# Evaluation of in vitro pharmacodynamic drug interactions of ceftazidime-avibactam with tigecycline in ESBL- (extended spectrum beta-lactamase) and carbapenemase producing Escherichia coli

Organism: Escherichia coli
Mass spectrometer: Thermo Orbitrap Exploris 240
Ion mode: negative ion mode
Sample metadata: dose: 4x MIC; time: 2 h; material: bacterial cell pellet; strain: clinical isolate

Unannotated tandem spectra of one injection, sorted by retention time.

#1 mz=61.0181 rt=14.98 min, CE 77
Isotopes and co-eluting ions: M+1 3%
(61.0181 999)

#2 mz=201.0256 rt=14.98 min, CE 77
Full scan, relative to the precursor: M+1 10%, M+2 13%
(58.2941 41) | (59.0139 999) | (63.6198 42) | (67.6352 41) | (120.3762 44) | (135.4985 49) | (136.3847 47) | (157.0367 49) | (159.6926 42) | (201.0247 49)

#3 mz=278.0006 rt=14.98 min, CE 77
(61.9886 999) | (65.0252 614) | (190.0947 628) | (239.2671 602)

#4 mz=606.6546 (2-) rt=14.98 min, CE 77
(140.7640 641) | (158.9260 999) | (246.0216 643) | (295.8039 671)

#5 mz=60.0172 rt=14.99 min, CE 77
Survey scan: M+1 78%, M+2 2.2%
(60.0173 999)

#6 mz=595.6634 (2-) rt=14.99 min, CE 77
(158.9257 999) | (176.9368 130) | (272.9576 428) | (305.0166 155) | (323.0273 183) | (384.9846 298) | (402.9929 471) | (442.1961 219) | (603.2608 581) | (788.3280 429)

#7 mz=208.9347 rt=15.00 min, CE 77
(101.8820 999) | (160.9817 813) | (167.0147 886)

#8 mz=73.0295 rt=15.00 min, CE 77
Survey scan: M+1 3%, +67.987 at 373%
(72.9931 74) | (73.0296 999)

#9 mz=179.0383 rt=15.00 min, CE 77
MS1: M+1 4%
(41.5051 264) | (41.8486 265) | (42.2771 270) | (42.3999 241) | (43.8683 248) | (86.3028 251) | (95.4098 232) | (95.6108 288) | (136.0997 999)

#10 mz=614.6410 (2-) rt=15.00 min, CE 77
(140.3593 784) | (309.3828 833) | (359.9124 973) | (388.9598 931) | (436.4514 999)

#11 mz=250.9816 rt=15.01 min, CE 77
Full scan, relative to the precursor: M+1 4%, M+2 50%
(50.9475 721) | (57.3223 760) | (69.9927 999) | (82.6892 773) | (89.4230 836) | (112.2919 871)

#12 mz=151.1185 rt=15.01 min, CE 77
(42.8859 70) | (43.7436 69) | (47.5719 79) | (61.9984 74) | (62.8767 71) | (67.9501 73) | (90.2076 67) | (131.1824 74) | (134.6595 71) | (151.1187 999)

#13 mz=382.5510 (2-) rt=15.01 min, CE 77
(134.0475 999) | (158.9268 786) | (184.9721 649) | (211.7443 617) | (243.0841 621)

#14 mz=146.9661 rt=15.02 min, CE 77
(60.2828 55) | (61.9884 999) | (100.5774 57) | (119.8537 64)

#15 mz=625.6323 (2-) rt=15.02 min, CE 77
(159.4160 884) | (216.3871 807) | (275.0367 899) | (448.2154 999)

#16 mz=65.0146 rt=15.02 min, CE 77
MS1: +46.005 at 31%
(65.0146 999)

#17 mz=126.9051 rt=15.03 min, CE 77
(44.9982 50) | (55.9001 12) | (59.0139 28) | (123.0172 12) | (126.9052 999)

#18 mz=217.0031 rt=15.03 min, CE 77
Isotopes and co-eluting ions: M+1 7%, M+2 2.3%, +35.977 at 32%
(59.0139 999) | (99.0288 53) | (174.9925 271) | (217.0026 97)

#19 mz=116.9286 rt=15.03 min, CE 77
(73.0297 82) | (91.8845 25) | (99.9260 416) | (116.9287 999)

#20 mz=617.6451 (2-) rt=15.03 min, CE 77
(279.4656 999) | (746.7262 883) | (889.8058 936)

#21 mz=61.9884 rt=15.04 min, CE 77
(45.9935 65) | (61.9885 999)

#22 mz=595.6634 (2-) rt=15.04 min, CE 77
(158.9256 999) | (176.9366 143) | (272.9568 383) | (305.0179 145) | (323.0286 244) | (384.9846 424) | (402.9958 463) | (442.1941 374) | (603.2623 645) | (788.3338 450)

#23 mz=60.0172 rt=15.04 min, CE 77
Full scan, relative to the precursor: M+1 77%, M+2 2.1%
(59.0139 5) | (60.0173 999)

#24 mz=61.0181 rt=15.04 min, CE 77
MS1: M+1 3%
(61.0182 999)

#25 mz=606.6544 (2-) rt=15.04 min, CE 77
(158.9257 999) | (201.2682 331) | (272.9552 495) | (299.7892 351) | (402.9947 415) | (424.9876 348) | (528.2081 296) | (625.2412 609) | (810.3181 915)

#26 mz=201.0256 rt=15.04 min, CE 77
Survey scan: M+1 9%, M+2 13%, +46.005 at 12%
(59.0139 999) | (64.3043 44) | (64.3565 53) | (68.8133 51) | (72.4055 51) | (76.2745 53) | (84.8222 53) | (106.9046 51)

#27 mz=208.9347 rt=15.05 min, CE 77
(56.7009 776) | (69.4770 898) | (95.4690 786) | (112.7406 999)

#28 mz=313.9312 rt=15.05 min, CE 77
(53.4612 140) | (61.9884 999) | (64.3293 154) | (71.4022 147) | (141.3361 138)

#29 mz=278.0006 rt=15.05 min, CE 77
(52.9919 856) | (91.8997 922) | (142.0041 873) | (144.0642 999)

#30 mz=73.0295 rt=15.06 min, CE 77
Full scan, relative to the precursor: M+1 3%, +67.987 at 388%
(46.8221 45) | (73.0296 999)

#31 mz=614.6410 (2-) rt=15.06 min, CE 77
(134.6764 755) | (151.4721 768) | (158.9260 947) | (176.7074 668) | (336.8204 863) | (358.0773 740) | (486.5643 699) | (632.0101 838) | (826.2769 999) | (963.8286 801)

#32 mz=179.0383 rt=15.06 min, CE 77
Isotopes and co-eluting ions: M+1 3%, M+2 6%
(41.9414 226) | (46.7616 231) | (50.5398 197) | (50.6793 202) | (56.1176 201) | (58.6079 209) | (80.1104 183) | (136.0997 999)

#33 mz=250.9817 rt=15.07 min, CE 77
(65.0580 815) | (71.0822 958) | (89.1441 999) | (94.8607 861) | (183.7036 798)

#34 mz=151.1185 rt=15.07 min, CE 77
(45.3674 113) | (47.2756 110) | (50.8895 103) | (72.2638 111) | (104.5328 94) | (104.5777 94) | (105.9491 100) | (135.7763 102) | (151.1186 999)

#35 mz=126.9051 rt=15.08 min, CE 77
(44.9982 63) | (54.0233 15) | (59.0139 39) | (126.9052 999)

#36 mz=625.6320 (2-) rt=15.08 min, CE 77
(158.9251 797) | (203.3549 822) | (301.1216 813) | (663.1953 999) | (779.1059 925) | (905.2397 881) | (1129.7673 992)

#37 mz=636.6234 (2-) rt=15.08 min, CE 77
(187.1468 821) | (231.4543 837) | (261.4353 857) | (370.3635 932) | (500.8905 912) | (561.4532 876) | (1002.5207 999)

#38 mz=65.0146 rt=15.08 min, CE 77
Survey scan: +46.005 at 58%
(51.3119 58) | (65.0146 999)

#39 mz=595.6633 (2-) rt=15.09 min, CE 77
(158.9255 999) | (176.9359 166) | (272.9570 590) | (305.0182 249) | (323.0285 300) | (384.9842 538) | (402.9942 683) | (442.1945 485) | (603.2616 857) | (788.3311 660)

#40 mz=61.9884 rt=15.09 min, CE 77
(45.9935 84) | (61.9884 999)

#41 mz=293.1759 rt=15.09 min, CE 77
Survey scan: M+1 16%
(71.0140 83) | (137.9731 63) | (192.1167 77) | (220.1470 504) | (221.1547 999) | (236.1055 611) | (293.1792 72)

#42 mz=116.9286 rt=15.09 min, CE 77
(73.0296 100) | (99.9260 308) | (116.9287 999)

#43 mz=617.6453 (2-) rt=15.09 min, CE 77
(284.4201 866) | (832.2939 999)

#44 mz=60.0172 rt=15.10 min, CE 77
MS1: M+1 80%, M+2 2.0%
(60.0173 999)

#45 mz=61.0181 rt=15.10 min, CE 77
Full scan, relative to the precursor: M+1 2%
(61.0181 999)

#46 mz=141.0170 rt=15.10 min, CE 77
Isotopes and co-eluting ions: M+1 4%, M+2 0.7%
(59.0139 999) | (128.9261 11)

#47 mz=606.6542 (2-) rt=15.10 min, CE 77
(158.9252 999) | (272.9563 540) | (309.1516 227) | (384.9854 442) | (402.9952 693) | (424.9751 265) | (464.1726 394) | (482.1801 332) | (625.2452 866) | (810.3199 982)

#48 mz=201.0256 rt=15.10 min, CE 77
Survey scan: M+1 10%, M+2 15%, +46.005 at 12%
(53.0298 55) | (59.0139 999) | (80.9595 57) | (81.9739 61) | (154.9327 58)

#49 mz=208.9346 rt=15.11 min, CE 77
(47.7417 999) | (53.9005 794) | (54.2822 822) | (59.4375 811) | (75.3191 742) | (120.3262 841) | (123.9904 767) | (124.5959 743) | (137.5620 869) | (185.3926 768)

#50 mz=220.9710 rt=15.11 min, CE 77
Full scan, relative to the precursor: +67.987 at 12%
(51.7746 809) | (61.5962 838) | (113.0609 849) | (178.9830 999) | (215.2798 783)

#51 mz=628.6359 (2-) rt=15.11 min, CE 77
(132.1442 870) | (146.5736 999) | (281.2170 957)

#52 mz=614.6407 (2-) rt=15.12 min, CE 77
(138.8880 380) | (158.9258 999) | (264.0396 379) | (272.9582 460) | (402.9978 860) | (433.4741 391) | (480.1573 410) | (641.2292 710) | (788.3288 599) | (826.2894 864)

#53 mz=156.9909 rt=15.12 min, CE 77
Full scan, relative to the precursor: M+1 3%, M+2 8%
(42.0733 102) | (46.1676 105) | (47.7800 91) | (59.0138 999) | (65.1923 85) | (75.7060 90) | (106.6978 93) | (155.1067 92)

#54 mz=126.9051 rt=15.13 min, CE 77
(44.9982 66) | (59.0139 25) | (126.9051 999)

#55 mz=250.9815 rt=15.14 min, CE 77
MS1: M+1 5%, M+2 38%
(77.0610 980) | (109.2454 919) | (111.8204 999) | (183.0249 841)

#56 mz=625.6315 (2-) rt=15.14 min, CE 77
(152.4867 828) | (158.9242 878) | (160.3241 761) | (166.1213 999) | (169.1292 799) | (197.3145 764)

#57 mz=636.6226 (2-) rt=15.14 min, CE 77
(669.8721 967) | (1150.1047 999)

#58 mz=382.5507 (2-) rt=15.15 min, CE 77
(96.9698 808) | (117.9057 815) | (271.9532 999) | (292.8159 779) | (412.3651 828) | (626.1100 859)

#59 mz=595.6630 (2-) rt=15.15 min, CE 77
(158.9257 989) | (272.9572 563) | (305.0182 283) | (323.0272 304) | (384.9842 583) | (402.9952 761) | (442.1942 395) | (595.6614 173) | (603.2639 999) | (788.3317 739)

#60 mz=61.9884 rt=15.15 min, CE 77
(45.9935 72) | (61.9884 999)
